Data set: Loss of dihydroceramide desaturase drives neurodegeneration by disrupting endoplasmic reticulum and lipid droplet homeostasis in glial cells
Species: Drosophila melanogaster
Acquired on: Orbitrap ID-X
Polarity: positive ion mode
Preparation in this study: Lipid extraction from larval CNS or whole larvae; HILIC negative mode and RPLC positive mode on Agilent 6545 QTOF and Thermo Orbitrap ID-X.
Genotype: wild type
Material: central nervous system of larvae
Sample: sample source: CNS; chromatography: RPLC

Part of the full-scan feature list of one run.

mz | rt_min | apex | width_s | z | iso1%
667.479 | 8.03 | 3.9e4 | 6 | 2 | 76
462.967 | 8.05 | 4.0e4 | 7 | - | -
645.466 | 8.13 | 3.9e4 | 6 | 2 | 69
431.384 | 8.17 | 1.2e5 | 6 | 1 | 25
473.431 | 8.18 | 3.3e4 | 6 | 1 | 27
623.453 | 8.20 | 4.8e4 | 6 | 2 | 59
546.400 | 8.23 | 1.8e5 | 6 | 1 | 29
518.369 | 8.23 | 9.6e4 | 6 | 1 | 27
588.447 | 8.23 | 8.9e4 | 6 | 1 | 37
602.463 | 8.23 | 4.6e4 | 6 | 1 | 36
466.426 | 8.25 | 5.3e4 | 8 | 1 | 40
601.440 | 8.28 | 5.2e4 | 6 | 2 | 56
694.780 | 8.34 | 2.8e4 | 2 | - | -
412.864 | 8.35 | 1.7e5 | 574 | - | -
355.070 | 8.36 | 6.7e4 | 6 | 1 | 22
537.150 | 8.36 | 3.2e4 | 6 | 1 | 41
579.427 | 8.37 | 5.3e4 | 6 | 2 | 66
462.967 | 8.38 | 4.2e4 | 4 | - | -
448.915 | 8.38 | 2.6e4 | 5 | - | -
456.405 | 8.40 | 3.2e4 | 10 | - | -
208.181 | 8.41 | 3.2e4 | 21 | - | -
253.239 | 8.43 | 7.5e4 | 18 | - | -
557.414 | 8.45 | 4.7e4 | 7 | 2 | 54
225.207 | 8.48 | 1.5e5 | 20 | - | -
396.887 | 8.50 | 4.0e4 | 486 | - | -
387.304 | 8.55 | 2.5e4 | 6 | - | -
535.400 | 8.55 | 3.7e4 | 6 | 2 | 59
462.967 | 8.55 | 3.7e4 | 3 | - | -
274.976 | 8.55 | 2.9e4 | 143 | - | -
517.367 | 8.56 | 5.3e4 | 6 | 1 | 36
1052.767 | 8.56 | 2.6e4 | 6 | 1 | 59
610.810 | 8.61 | 1.2e5 | 524 | - | -
513.387 | 8.63 | 3.0e4 | 6 | 2 | 60
1008.740 | 8.63 | 2.5e4 | 6 | 1 | 61
484.436 | 8.64 | 5.7e4 | 7 | 1 | 33
578.873 | 8.66 | 3.2e4 | 4 | - | -
554.463 | 8.68 | 2.8e4 | 8 | - | -
431.384 | 8.69 | 8.8e4 | 8 | 1 | 31
277.927 | 8.71 | 5.0e4 | 141 | - | -
228.196 | 8.71 | 3.8e4 | 9 | - | -
473.431 | 8.71 | 2.6e4 | 6 | 1 | 25
964.714 | 8.73 | 2.8e4 | 6 | 1 | 65
491.374 | 8.73 | 2.6e4 | 6 | 2 | 56
920.688 | 8.82 | 3.6e4 | 6 | 1 | 52
547.403 | 8.82 | 3.3e4 | 6 | 1 | 44
510.437 | 8.83 | 3.0e4 | 12 | - | -
253.239 | 8.87 | 3.2e4 | 12 | 1 | 19
750.500 | 8.90 | 2.8e4 | 5 | 1 | 35
636.424 | 8.91 | 5.7e4 | 10 | 1 | 40
543.383 | 8.92 | 6.2e4 | 6 | 1 | 37
413.320 | 8.92 | 2.7e4 | 6 | - | -
876.662 | 8.94 | 3.5e4 | 7 | 1 | 54
466.410 | 9.00 | 3.1e4 | 106 | 1 | 28
990.736 | 9.01 | 5.2e4 | 275 | - | -
1006.703 | 9.01 | 3.6e4 | 251 | - | -
728.487 | 9.03 | 2.9e4 | 5 | 2 | 76
832.636 | 9.05 | 4.2e4 | 6 | 1 | 42
654.774 | 9.10 | 5.1e4 | 137 | - | -
706.474 | 9.13 | 3.8e4 | 6 | 2 | 85
788.610 | 9.15 | 3.7e4 | 6 | 1 | 42
478.410 | 9.16 | 1.3e5 | 6 | - | -
455.334 | 9.16 | 9.3e4 | 7 | 1 | 26
450.379 | 9.16 | 3.8e4 | 9 | 1 | 31
415.342 | 9.17 | 1.2e5 | 6 | 1 | 24
341.305 | 9.17 | 2.9e4 | 8 | 1 | 21
479.414 | 9.19 | 3.5e4 | 8 | - | -
682.363 | 9.24 | 5.0e4 | 6 | 1 | 41
654.332 | 9.24 | 4.5e4 | 6 | 1 | 40
724.410 | 9.24 | 4.0e4 | 6 | 1 | 47
738.426 | 9.24 | 3.9e4 | 6 | 1 | 48
684.461 | 9.26 | 4.6e4 | 6 | 2 | 83
445.120 | 9.27 | 4.1e4 | 6 | 1 | 25
744.583 | 9.29 | 2.8e4 | 7 | 1 | 50
808.757 | 9.31 | 6.3e4 | 448 | - | -
456.837 | 9.31 | 3.1e4 | 131 | - | -
792.791 | 9.32 | 1.0e5 | 334 | - | -
434.846 | 9.36 | 1.2e5 | 142 | - | -
547.403 | 9.38 | 4.0e4 | 6 | 1 | 31
592.461 | 9.39 | 2.5e4 | 5 | - | -
662.949 | 9.40 | 4.5e4 | 6 | 2 | 55
662.448 | 9.42 | 5.6e4 | 6 | 1 | 44
676.756 | 9.46 | 3.1e4 | 100 | - | -
660.791 | 9.52 | 4.7e4 | 96 | - | -
547.823 | 9.52 | 2.6e4 | 74 | - | -
638.809 | 9.56 | 8.1e4 | 184 | - | -
640.434 | 9.56 | 6.6e4 | 6 | 2 | 69
830.739 | 9.56 | 4.8e4 | 183 | - | -
836.755 | 9.56 | 3.5e4 | 128 | - | -
1028.684 | 9.56 | 2.6e4 | 136 | - | -
462.845 | 9.57 | 8.6e4 | 134 | - | -
1012.718 | 9.58 | 2.7e4 | 141 | - | -
327.895 | 9.60 | 4.3e4 | 106 | - | -
264.899 | 9.62 | 3.9e4 | 142 | - | -
547.403 | 9.62 | 2.7e4 | 6 | 1 | 39
770.668 | 9.63 | 7.4e4 | 5 | 1 | 46
462.967 | 9.63 | 6.0e4 | 3 | - | -
595.209 | 9.64 | 6.7e4 | 6 | 1 | 24
573.227 | 9.64 | 5.2e4 | 6 | 1 | 32
545.387 | 9.65 | 2.7e4 | 5 | - | -
443.268 | 9.66 | 3.2e4 | 6 | - | -
